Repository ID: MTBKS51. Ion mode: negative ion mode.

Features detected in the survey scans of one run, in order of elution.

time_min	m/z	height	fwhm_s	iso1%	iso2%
1.09	183.018	1.2e1	5	-	-
1.10	112.989	2.1e1	6	-	-
1.11	567.039	2.9e1	4	-	-
1.11	261.073	2.7e1	6	-	-
1.12	643.158	2.7e1	6	-	-
1.13	609.902	1.8e1	4	-	-
1.13	116.005	1.9e1	5	-	-
1.13	519.985	6.1e0	4	-	-
1.14	609.028	9.1e0	4	-	-
1.15	586.907	1.5e1	4	-	-
1.16	503.161	5.7e1	4	-	-
1.16	232.883	2.2e1	4	-	-
1.16	322.853	1.9e1	3	-	-
1.16	615.881	9.1e0	4	-	-
1.17	360.949	1.4e1	4	-	-
1.18	430.863	5.1e0	4	-	-
1.20	495.919	1.6e1	3	-	-
1.20	116.931	1.3e1	11	-	-
1.20	364.867	8.1e0	6	-	-
1.21	325.909	2.1e1	5	-	-
1.21	479.957	1.8e1	5	-	-
1.21	111.013	1.1e1	4	-	-
1.22	307.079	5.8e1	12	-	-
1.22	173.006	3.1e1	4	-	-
1.22	176.027	2.7e1	5	-	-
1.22	323.903	2.6e1	3	-	-
1.22	592.897	1.4e1	6	-	-
1.22	426.021	1.2e1	3	-	-
1.22	162.900	9.1e0	4	-	-
1.22	116.009	8.2e0	7	-	-
1.23	401.953	4.5e1	5	-	-
1.23	417.946	3.0e1	4	-	-
1.23	440.031	2.8e1	7	-	-
1.23	112.990	2.2e1	3	-	-
1.23	535.032	1.8e1	7	-	-
1.23	129.019	1.2e1	7	-	-
1.23	111.009	9.1e0	5	-	-
1.23	419.969	7.9e0	4	-	-
1.24	338.067	2.5e1	3	-	-
1.24	112.987	2.5e1	5	-	-
1.24	572.973	1.6e1	4	-	-
1.24	129.025	1.1e1	5	-	-
1.24	179.048	2.9e1	3	-	-
1.24	397.947	1.0e1	5	-	-
1.26	456.957	2.3e1	5	-	-
1.27	152.899	2.7e1	17	-	-
1.28	183.013	1.2e1	7	-	-
1.29	426.014	4.6e1	4	-	-
1.29	259.016	1.7e1	3	-	-
1.29	101.026	1.0e1	8	-	-
1.30	524.964	1.2e1	2	-	-
1.31	767.055	3.8e1	4	-	-
1.31	119.034	8.1e0	3	-	-
1.32	503.153	6.0e1	4	-	-
1.32	168.894	9.1e0	4	-	-
1.32	494.892	8.0e0	6	-	-
1.33	457.963	3.1e1	6	-	-
1.33	505.985	7.1e0	4	-	-
1.34	288.069	3.5e1	9	-	-
1.34	651.113	1.1e1	4	-	-
1.34	487.952	1.0e1	4	-	-
1.35	456.967	2.2e1	3	-	-
1.35	354.061	1.6e1	4	-	-
1.36	573.965	2.5e1	4	-	-
1.36	124.015	1.3e1	4	-	-
1.37	565.037	5.3e1	5	-	-
1.37	571.956	4.9e1	4	-	-
1.37	620.026	1.8e1	5	-	-
1.37	564.022	1.2e1	3	-	-
1.38	116.929	1.3e1	4	-	-
1.39	124.019	1.8e1	3	-	-
1.40	102.956	6.1e0	3	-	-
1.40	115.001	7.1e0	9	-	-
1.41	479.955	2.0e1	5	-	-
1.41	146.046	1.4e1	6	-	-
1.41	347.036	9.1e0	4	-	-
1.42	495.924	2.1e1	3	-	-
1.42	665.082	1.6e1	4	-	-
1.42	784.039	1.4e1	2	-	-
1.42	405.047	8.1e0	5	-	-
1.43	330.040	5.7e1	4	-	-
1.43	356.996	2.9e1	6	-	-
1.43	839.976	1.6e1	5	-	-
1.43	102.949	8.1e0	6	-	-
1.43	127.051	7.1e0	8	-	-
1.44	689.064	3.5e1	7	-	-
1.44	289.072	2.1e1	5	-	-
1.44	363.995	1.2e1	3	-	-
1.45	360.993	5.5e1	8	-	-
1.45	442.009	3.6e1	5	-	-
1.45	211.087	1.8e1	5	-	-
1.45	406.034	1.2e1	8	-	-
1.45	345.040	4.7e1	8	-	-
1.45	230.955	3.3e1	6	-	-
1.45	1011.119	2.4e1	4	-	-
1.45	459.946	1.9e1	5	-	-
1.45	135.056	1.8e1	6	-	-
1.45	145.060	1.7e1	5	-	-
1.45	397.949	1.5e1	5	-	-
1.45	166.100	1.3e1	6	-	-
